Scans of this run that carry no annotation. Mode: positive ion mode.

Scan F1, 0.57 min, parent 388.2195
98.0606/6
101.0708/11
129.0665/6
129.0991/5
130.0510/70
131.0565/10
133.0612/4
143.1182/10
147.0766/100
148.0780/8
157.0938/8
158.9644/5
159.0822/6
168.0039/5
169.0271/5
169.1058/5
173.1240/6
175.1155/6
187.1069/15
201.0890/7
201.1293/5
205.9616/5
232.1299/6
243.1402/6
260.1623/25
261.1651/4
272.1454/5
300.1551/6

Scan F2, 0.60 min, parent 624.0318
289.9449/1
331.9540/2
351.9609/2
393.9711/3
413.9754/2
415.9730/2
455.9883/3
457.9811/1
475.9933/3
477.9887/6
540.0051/13
541.0089/2
558.0153/4
622.0286/100
624.0327/3

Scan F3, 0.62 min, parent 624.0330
269.9358/1
289.9441/1
331.9534/2
351.9589/1
393.9701/4
413.9753/2
415.9722/2
455.9861/3
457.9811/1
475.9940/2
477.9885/6
540.0043/12
541.0085/2
558.0143/5
622.0287/100
624.0316/4

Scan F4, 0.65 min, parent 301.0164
107.0605/9
108.0682/28
109.0745/4
130.0873/2
133.0672/2
146.0702/2
147.1131/3
158.0706/3
159.0792/6
160.0842/2
168.0559/2
169.0632/11
170.0679/4
173.1285/3
180.0297/2
184.0734/3
185.0828/49
186.0903/100
187.0930/11
204.0328/15
204.1340/4
205.0358/3
206.0299/6
219.0437/11
220.0444/2
221.0592/68
222.0616/9
223.0567/16

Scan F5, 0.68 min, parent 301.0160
107.0602/17
108.0686/24
109.0705/2
129.1023/3
130.0629/2
130.0856/2
131.0612/2
142.0518/2
147.1149/2
157.0755/2
159.0779/8
160.0875/3
169.0632/7
170.0704/7
184.0753/3
185.0824/56
186.0903/100
187.0932/18
204.0328/14
204.0805/2
206.0296/5
208.1094/2
219.0442/12
220.0499/2
221.0591/58
222.0607/10
223.0565/15
224.0584/2

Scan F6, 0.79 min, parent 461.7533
106.0512/19
129.0997/22
132.0015/13
132.1020/15
141.1032/54
147.1126/15
152.0578/15
169.0971/100
186.0914/19
201.1051/14
221.0580/17
230.1685/14
240.1325/24
241.1340/14
242.0703/13
258.1442/21
276.1533/14
285.1726/13
286.1387/13
298.1308/13
299.1432/16
337.1947/20
347.1915/28
357.1772/13
365.8416/15
392.8524/13
426.2300/20
444.2495/38

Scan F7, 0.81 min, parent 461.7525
129.1016/19
138.1299/11
141.1027/82
142.1063/29
147.1155/26
150.1893/13
151.0871/12
152.0597/16
158.0932/13
169.0971/100
170.1204/12
184.0821/11
190.1015/11
201.0881/25
222.1221/13
240.1347/60
241.1433/18
258.1435/30
272.1680/12
276.1521/32
298.1394/24
311.1623/16
347.1915/19
351.6711/15
369.1806/13
444.2433/55
445.2498/12
450.9114/12

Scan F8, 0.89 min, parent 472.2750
88.9146/17
112.0518/13
122.9869/11
129.0628/12
141.1037/33
152.0588/13
154.0999/11
159.0720/14
167.1108/13
169.0977/100
169.1320/19
170.1383/13
185.1607/17
196.0173/11
197.1284/15
197.1572/12
199.1157/20
200.1066/11
238.1371/12
240.1785/18
242.1568/12
268.1660/26
268.1982/15
296.2000/20
323.0683/12
361.1877/12
401.2363/17
458.1750/12

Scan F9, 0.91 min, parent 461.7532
129.1047/21
141.1029/61
142.1072/20
143.1191/15
152.0572/11
155.0806/25
157.0985/27
167.1200/14
169.0983/100
170.0993/23
173.0900/13
185.0934/20
195.1189/13
222.1281/12
223.1264/15
240.1355/84
240.1812/12
242.1144/22
258.1437/22
266.1536/11
276.1574/18
283.1758/16
298.1397/41
347.1949/19
373.2064/16
408.2229/11
444.2437/56
445.2466/17

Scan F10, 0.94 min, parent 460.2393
129.1002/21
130.0855/15
141.1030/45
142.1066/20
155.0813/35
157.0974/28
169.0987/100
170.0998/13
171.1154/12
181.0954/12
185.0912/21
185.1652/12
187.1086/13
222.1208/15
224.1030/24
240.1337/36
242.1171/38
266.1550/13
276.1529/26
298.1395/27
312.1754/12
316.1516/14
327.2010/13
347.1929/21
409.1635/15
426.2338/19
444.2458/27
445.2487/14

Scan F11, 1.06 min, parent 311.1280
96.0806/12
112.9945/7
114.0914/34
150.0548/26
152.0386/26
159.0611/31
159.0916/7
169.0697/7
170.0496/41
186.0203/13
188.0608/36
197.0896/9
198.0456/100
198.0942/29
199.0487/8
206.0683/19
206.1004/7
216.0549/86
217.0572/9
233.9080/7
234.0650/25
253.0904/8
281.0991/20
282.0931/9
283.0942/9
299.1059/34
300.1066/8
301.1043/10

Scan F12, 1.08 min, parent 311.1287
114.0914/57
141.0517/13
150.0562/27
152.0388/34
153.0434/9
158.0685/11
159.0630/60
168.0121/15
170.0510/53
186.0200/22
188.0594/27
197.0993/8
198.0433/88
198.0937/27
199.0490/10
204.0323/12
206.0981/23
216.0544/100
217.0612/10
234.0663/23
264.8790/8
279.1015/9
281.0960/40
282.1013/10
283.0972/10
297.1077/9
299.1042/72
300.1093/11

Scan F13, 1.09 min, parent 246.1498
96.0125/2
96.0798/12
97.0841/4
99.0078/3
114.0925/10
129.0066/2
133.0654/25
136.0734/80
142.0708/42
142.1887/3
143.0699/2
144.0682/2
151.0758/100
151.1460/2
152.0387/60
152.0755/4
153.0439/5
154.0882/2
160.0811/35
170.0491/74
171.0539/7
188.0593/43
189.0680/3
190.1105/3
199.1144/6
206.0705/12
229.0944/3
238.1498/2

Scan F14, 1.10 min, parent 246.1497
96.0804/9
114.0913/9
115.0939/4
123.0114/2
132.0794/2
133.0638/22
136.0737/59
141.9762/2
142.0701/33
147.1117/2
151.0758/100
151.9342/3
152.0381/55
153.0469/5
156.0349/3
160.0339/2
160.0815/33
168.0348/5
170.0487/77
174.0449/2
176.9335/3
186.0465/3
188.0607/28
189.0707/3
197.0754/2
199.1131/12
206.0707/17
215.0573/2

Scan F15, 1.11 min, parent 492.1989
136.0741/5
152.0386/6
170.0485/14
172.0452/81
173.0469/5
188.0607/7
190.0560/100
191.0595/9
208.0664/49
226.0781/7
265.1242/20
265.9891/6
266.0325/25
267.0330/6
283.1332/49
284.0420/56
284.1365/8
285.0449/6
285.1292/76
286.1323/18
301.1451/23
302.0522/39
303.1400/62
304.1442/9
305.1440/5
379.1159/44
397.1246/40
398.1272/7

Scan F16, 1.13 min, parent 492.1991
152.0366/8
170.0491/13
171.0531/5
172.0450/100
173.0467/6
188.0622/11
190.0560/90
191.0582/10
206.0690/5
208.0658/58
226.0765/8
265.1229/24
265.9857/6
266.0322/26
283.1339/56
284.0011/7
284.0441/54
284.1368/17
285.1294/79
286.1316/11
301.1440/26
302.0532/54
302.1479/6
303.1396/73
304.1444/7
321.1494/6
379.1146/43
397.1257/28

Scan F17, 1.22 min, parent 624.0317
287.9476/1
289.9435/2
309.9508/1
329.9579/1
331.9537/2
351.9615/1
371.9678/1
393.9702/4
413.9784/2
415.9716/3
455.9870/3
457.9836/2
475.9931/3
477.9893/6
540.0055/16
541.0082/2
558.0151/5
622.0288/100
624.0315/3

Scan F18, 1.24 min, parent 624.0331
125.9915/1
331.9521/2
351.9607/1
393.9708/3
413.9776/2
414.9694/1
415.9738/2
455.9854/4
457.9836/1
475.9916/3
477.9886/5
540.0051/13
541.0081/2
558.0161/4
622.0288/100
624.0329/3

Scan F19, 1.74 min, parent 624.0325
269.9380/1
289.9453/1
291.9398/1
331.9561/2
351.9599/2
393.9708/5
413.9771/3
415.9732/2
455.9879/4
457.9837/1
475.9934/5
477.9890/6
540.0047/16
541.0070/2
558.0155/6
622.0291/100
624.0328/2

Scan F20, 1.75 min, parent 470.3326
70.9758/10
113.0536/10
124.0408/11
129.1025/20
129.1285/15
147.1131/39
148.1090/12
172.9948/12
194.9447/10
199.0262/10
199.1804/16
201.0363/10
227.1735/11
236.0805/10
244.1658/100
245.1680/21
262.0524/12
279.0551/11
291.7783/12
295.0060/11
299.1171/10
301.8529/10
331.2080/10
357.2473/25
360.7877/10
376.1290/10
396.8222/11
470.3342/23

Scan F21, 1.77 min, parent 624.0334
269.9367/1
287.9487/1
289.9433/1
290.9271/1
331.9530/2
351.9608/2
353.9553/1
393.9708/5
413.9768/2
415.9720/2
455.9867/3
457.9822/1
475.9932/4
477.9889/5
478.9881/1
540.0056/15
541.0086/2
558.0139/6
622.0292/100
624.0337/3

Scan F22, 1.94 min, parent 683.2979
113.0727/9
141.0646/9
162.0871/9
166.0898/10
198.0905/9
214.0944/9
233.0907/9
236.1076/8
272.1288/8
273.1148/9
292.1212/9
303.1417/10
346.1772/14
349.1522/10
378.9057/12
412.8307/9
413.1782/12
419.7821/9
433.2050/11
438.9998/10
471.3260/10
485.0175/9
525.2148/9
540.0068/11
604.2512/11
622.0248/100
623.4177/10
683.2922/9

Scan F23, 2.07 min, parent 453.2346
101.0693/15
119.0499/9
126.0926/10
131.9765/11
136.0759/79
150.0603/11
163.1340/15
180.0696/10
187.1447/100
190.8945/10
199.1103/10
203.0394/10
215.1413/28
216.0990/10
222.0749/15
231.1223/10
239.1025/36
245.0703/10
249.1604/10
276.8578/11
294.1632/10
304.2751/11
329.1780/11
331.2235/10
340.2254/10
341.2318/21
393.2033/10
448.9890/10

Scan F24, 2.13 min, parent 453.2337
62.0889/7
110.0764/8
131.9857/6
136.0763/78
137.0796/8
142.1194/8
144.1325/6
151.0848/6
152.0564/7
162.1075/7
180.0686/9
182.0801/6
187.1442/100
188.0790/7
188.1475/14
216.1400/8
222.0725/6
239.1038/19
249.0684/6
249.1643/6
277.1491/6
297.1402/6
317.6786/6
335.8728/7
341.9730/7
371.0883/7
403.1510/6
451.2496/6

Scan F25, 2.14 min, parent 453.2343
72.8910/4
101.0719/5
103.0211/5
119.0480/6
129.1013/6
136.0755/60
141.0656/6
142.1234/6
143.1204/5
169.1337/6
187.1437/100
188.1458/5
197.1389/7
215.1398/7
216.1379/5
226.0883/5
227.1087/4
239.1026/15
240.1119/5
252.0838/4
268.1398/5
307.0343/5
313.2031/6
359.2406/6
381.1959/4
390.2457/4
398.1338/4
450.1859/4

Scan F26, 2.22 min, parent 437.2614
102.0509/24
112.0868/43
115.0875/50
119.0836/28
129.1012/100
130.0867/25
130.1050/25
139.0860/24
141.1011/23
147.1125/32
155.1203/25
157.0628/24
157.1064/24
173.1287/31
215.1353/32
225.1196/38
226.1608/24
240.1310/22
241.1189/22
253.1669/73
257.1605/27
258.1435/34
270.1902/23
277.1126/24
359.1848/22
371.2368/38
399.2320/97
400.2378/27

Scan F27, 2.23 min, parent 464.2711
80.9301/15
102.0529/22
110.0712/19
126.0902/100
129.1012/58
143.1177/61
144.1157/26
155.0795/14
157.1153/15
165.1025/14
171.1151/38
175.1184/25
193.0940/19
199.1783/19
203.1179/34
213.1356/15
226.1144/15
240.1291/14
244.1642/23
264.9822/16
337.1836/20
352.1881/15
356.1924/16
361.6944/15
398.2092/21
424.7614/14
441.7363/17
447.2533/16

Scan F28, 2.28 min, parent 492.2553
102.0580/10
116.0726/9
129.1036/22
141.1016/22
147.1109/24
155.0797/9
169.0981/14
171.1131/24
175.1196/9
181.0970/41
182.0992/12
187.1441/9
195.1095/9
199.1082/23
201.1236/15
209.0915/37
217.0813/37
240.1319/17
244.1659/100
272.1570/11
286.1233/9
296.1235/16
298.1775/10
314.1375/19
345.2151/12
355.1992/12
424.2506/11
442.2637/19

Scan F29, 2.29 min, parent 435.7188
102.0546/10
126.0551/21
129.1020/22
130.0860/14
139.0489/7
147.1133/39
157.0603/19
171.0774/21
172.0823/7
175.0711/11
175.1186/6
181.0609/15
187.1076/16
189.0873/10
199.0730/13
201.1236/8
203.0678/12
215.1021/7
226.1559/22
244.1658/100
245.1681/14
272.0881/14
290.0994/23
302.1352/12
337.1125/8
357.2484/10
383.1181/7
401.1303/13

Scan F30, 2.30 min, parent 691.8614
129.1016/17
141.1025/69
145.0982/43
147.1112/25
155.0814/15
169.0978/100
169.1337/25
170.1000/20
173.0914/36
197.1275/20
258.1448/52
270.1458/20
276.1568/36
298.1392/65
299.1405/15
326.1729/35
381.1758/24
399.1867/31
452.2173/16
470.2245/16
472.2771/96
473.2769/33
553.2619/17
571.2653/17
605.8195/50
606.3176/41
640.3674/44
641.3677/23

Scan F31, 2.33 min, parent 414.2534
110.0719/7
129.1026/100
130.1052/8
131.1177/18
141.0671/10
143.1172/26
155.0801/7
158.0930/7
166.0835/6
168.0764/16
169.0620/10
171.1143/6
186.0875/19
186.1253/7
187.1084/78
208.0985/9
212.1398/13
215.1390/7
225.1241/7
230.1503/56
242.1523/8
254.1513/14
272.1632/6
281.1634/8
282.1462/7
299.1738/9
300.1760/6
315.2017/13

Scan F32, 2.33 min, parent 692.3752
102.0555/12
129.1023/23
130.0496/15
141.1028/34
169.0976/83
195.0763/22
199.0672/9
213.0864/24
231.0988/10
240.1344/100
241.0833/34
241.1397/12
259.0933/26
266.1470/12
275.2089/11
298.1402/14
311.1731/12
316.1161/10
325.2218/10
337.1886/14
342.1300/87
343.1312/13
360.1405/25
408.2243/16
413.1681/35
431.1750/15
471.3271/12
479.2597/13

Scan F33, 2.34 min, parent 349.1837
110.0722/9
111.1196/4
115.0853/5
124.0378/4
129.1033/13
130.0866/7
136.0758/6
158.0902/6
162.0493/4
164.0901/4
169.1040/4
173.0524/4
173.1303/5
175.1333/6
177.1019/5
201.1219/6
208.0809/4
211.0534/4
225.0377/6
226.1594/4
226.1841/4
229.1714/4
240.1377/6
262.1490/5
271.1821/4
279.1880/4
297.1505/4
349.1829/100

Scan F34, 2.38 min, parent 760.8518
141.0969/11
169.0903/40
195.0696/9
213.0783/20
240.1259/42
241.0723/17
259.0826/20
298.1281/8
311.1604/12
316.1023/11
324.1051/12
337.1723/10
342.1163/100
343.1197/16
360.1251/30
361.1279/9
408.2081/8
413.1515/53
414.1527/11
431.1587/21
444.2284/37
445.2292/11
541.2743/16
545.7750/14
546.2799/8
612.3107/18
613.3118/10
683.3444/8

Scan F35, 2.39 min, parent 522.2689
129.0981/52
136.0695/15
141.0982/26
142.1002/13
157.0934/29
159.0704/14
169.0903/38
185.0841/38
185.1590/100
186.1609/19
194.1214/14
201.1174/18
213.1522/66
214.1544/15
215.0959/14
226.1107/26
238.1078/17
256.1230/26
284.1122/52
350.1718/16
371.1422/21
372.6827/22
373.1919/26
412.2052/19
424.6617/20
460.1779/16
499.2299/16
513.2544/14

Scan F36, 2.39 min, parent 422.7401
113.0655/28
120.0771/29
124.1096/35
129.0973/59
130.0784/40
136.0702/50
143.1135/44
147.1101/30
156.0729/30
169.1270/100
175.1105/31
187.1381/24
197.1210/30
200.1275/24
201.1149/33
211.1472/69
217.1287/32
226.1437/52
239.1392/36
244.1553/51
251.0929/26
258.1384/40
284.1192/25
329.2184/48
340.1837/27
341.1668/47
357.2064/57
398.7332/24

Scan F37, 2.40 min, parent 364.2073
102.0506/9
120.0740/12
127.0812/15
129.0976/46
130.0809/27
141.0614/14
147.1083/35
155.0760/89
156.0777/14
159.0718/27
167.1090/12
168.0681/11
177.0946/11
183.1033/12
187.0648/46
197.1226/9
211.1366/10
215.1335/15
218.1423/37
244.1522/8
256.1203/15
272.1489/11
284.1139/100
285.1171/24
300.1441/26
307.6693/28
308.1728/9
331.2192/15

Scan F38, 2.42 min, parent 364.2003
116.0639/19
127.0774/15
129.0951/100
130.0952/21
140.0738/19
141.0940/73
143.1091/48
147.1055/18
155.0729/25
156.1045/23
157.1258/33
158.0835/39
158.1274/15
166.0769/15
168.0683/39
169.0533/24
169.0872/79
170.0909/20
175.1101/88
185.1164/27
186.0766/14
230.1364/26
236.1268/16
271.1621/29
284.1053/19
288.1850/15
299.1524/19
359.2188/28

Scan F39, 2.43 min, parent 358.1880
113.1004/14
116.0637/21
120.0773/19
129.0951/15
130.0907/17
136.0713/11
138.0861/13
141.0939/23
156.0919/62
157.0906/12
158.0825/28
169.1223/19
173.1208/14
175.1098/66
185.0918/12
196.1329/36
197.1183/38
201.1118/100
202.1157/16
207.0636/11
214.1433/32
224.1284/22
225.1101/13
229.1147/14
235.1374/15
242.1350/14
246.1430/19
342.1937/12

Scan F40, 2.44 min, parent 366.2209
110.0684/27
129.0981/100
130.1000/18
140.0762/21
141.0608/23
141.0970/42
143.1143/45
152.0992/13
155.0777/15
156.0730/14
156.1066/19
157.0950/18
157.1287/31
158.0868/50
168.0714/33
169.0556/27
169.0923/53
170.0944/14
175.1127/47
185.1225/22
186.0830/34
195.1062/15
230.1444/16
254.1414/24
271.1674/23
272.1685/16
342.1993/24
359.2253/24

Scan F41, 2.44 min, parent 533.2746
117.0619/9
129.0986/17
145.0565/30
169.0931/16
173.1229/100
187.1020/26
199.1019/9
201.1163/53
202.1232/10
203.1310/24
213.1159/21
216.1299/18
226.1132/16
244.1219/54
264.1294/11
268.1197/13
284.1858/9
290.1601/12
309.1444/12
312.1804/23
313.1412/63
327.1529/14
331.1499/56
332.1510/10
381.2016/9
398.2284/20
416.2349/15
426.2148/11

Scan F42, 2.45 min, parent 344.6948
101.0654/11
110.0666/12
113.0674/13
120.0769/16
128.1011/19
129.0974/52
130.0605/11
130.0835/19
141.0979/14
142.1194/20
143.1103/15
147.1073/60
159.0901/18
169.1275/22
173.0871/19
173.1221/14
183.1055/12
187.1378/100
188.1389/20
215.1308/14
217.1299/11
226.1469/18
231.1353/13
244.1582/87
245.1620/11
247.1390/19
255.1046/12
275.1363/13

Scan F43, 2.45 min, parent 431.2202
101.0681/25
102.0527/19
110.0646/26
113.0656/34
120.0777/23
128.1016/18
129.0595/24
129.0980/47
130.0593/31
143.1129/37
155.0756/35
159.0893/23
171.1059/26
173.1226/100
175.1110/55
185.0860/19
185.1238/19
189.0643/27
195.0686/18
201.1161/41
226.1114/24
226.1474/24
229.1460/29
240.1263/23
251.1040/18
257.1263/18
288.1982/19
297.1515/21

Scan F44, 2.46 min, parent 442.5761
129.0985/100
141.0980/34
143.0411/29
143.1144/30
155.1140/21
157.1293/27
158.0884/22
167.0404/17
168.0719/29
169.0925/54
175.1140/57
183.1076/16
185.0506/55
185.1234/16
186.0810/19
195.0345/26
202.0773/20
212.0607/16
213.0436/17
230.0704/27
230.1433/25
238.1107/17
271.1678/30
280.1208/15
288.1944/14
298.1304/27
359.2293/19
439.2516/31

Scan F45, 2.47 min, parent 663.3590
129.0978/21
143.1151/11
169.0925/8
175.1139/24
185.0514/22
186.0835/12
195.0364/10
202.0753/22
212.0578/13
213.0431/13
230.0706/100
230.1442/20
231.0749/10
242.1379/12
271.1672/7
298.1298/13
299.1664/7
343.1514/19
439.2524/12
440.2553/7
456.2779/29
457.2812/14
484.2768/9
492.2820/9
492.7879/10
528.2194/9
584.3703/9
663.3605/28

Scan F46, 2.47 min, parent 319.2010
91.0500/11
110.0680/100
111.0722/26
112.0829/13
120.0783/18
123.0518/15
129.1020/16
130.0494/12
138.0641/26
140.0778/25
147.1086/12
148.0452/12
152.0736/11
166.0561/14
175.1143/21
183.1465/15
204.1223/16
207.1172/15
213.1304/19
223.1529/12
225.1659/20
234.1270/17
236.1219/11
277.1350/51
278.1335/17
288.1934/23
294.1595/19
312.1657/15

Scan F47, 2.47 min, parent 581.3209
110.0681/37
129.0988/41
136.0704/34
147.0723/17
169.0916/25
178.1286/41
183.1453/24
185.0850/22
185.1237/19
187.1018/23
197.0730/21
197.1218/29
223.1494/79
234.1153/19
235.1485/18
242.1427/34
247.1012/22
251.1441/100
252.1431/19
258.0996/19
268.1087/18
313.1776/37
314.1580/18
361.1854/82
379.1956/33
402.2117/18
492.2789/21
581.3201/43

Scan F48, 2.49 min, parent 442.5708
115.0814/13
125.0282/13
129.0974/100
141.0968/20
143.0403/25
143.1128/24
155.1124/18
157.1273/17
158.0855/28
168.0685/17
169.0899/67
171.1057/20
175.1127/41
185.0479/51
186.0796/19
195.0325/26
200.1356/14
202.0758/23
230.0686/24
230.1418/17
238.1083/20
271.1668/21
280.1184/27
288.1951/14
298.1292/16
342.1982/15
359.2254/14
439.2468/26

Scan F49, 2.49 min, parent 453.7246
103.0490/10
120.0760/100
121.0798/8
129.0969/18
136.0700/11
141.0954/9
142.0931/9
143.1117/11
158.0853/16
159.1041/11
169.0918/13
171.1062/7
172.0644/7
175.1131/16
177.0952/20
181.0871/7
198.1143/7
202.0767/8
205.0888/42
226.1073/7
228.1218/8
241.0859/11
259.0934/12
262.1069/21
312.1554/11
313.1350/7
381.1709/6
401.1958/7

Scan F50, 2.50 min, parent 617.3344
129.0973/13
136.0678/11
155.0762/9
157.0947/9
171.1064/9
187.0992/9
197.1168/14
201.1142/13
215.1326/13
225.1147/13
253.1565/30
254.1541/9
258.1309/10
311.9337/11
355.1743/9
359.2046/11
375.9436/9
382.1932/13
389.1731/11
399.2179/18
413.9571/11
455.9665/11
470.2844/14
477.9645/25
539.9812/47
556.3387/11
557.9933/20
617.3331/100

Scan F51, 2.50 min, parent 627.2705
91.0112/18
110.0685/24
120.0771/43
129.0989/47
133.0569/33
157.0548/23
157.1302/25
173.1220/21
175.1102/22
181.0911/24
183.1432/39
189.0811/21
193.0725/26
201.1133/27
213.0775/18
214.1177/26
215.1336/29
242.1039/31
244.0790/50
244.1485/28
253.1080/56
270.1369/32
427.1647/21
460.2341/18
479.9723/19
541.9912/35
624.0061/100
627.2656/20

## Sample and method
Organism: Homo sapiens
MS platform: maXis
Material: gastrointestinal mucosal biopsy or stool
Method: organic extract, maXis
Data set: Human dataset
MassIVE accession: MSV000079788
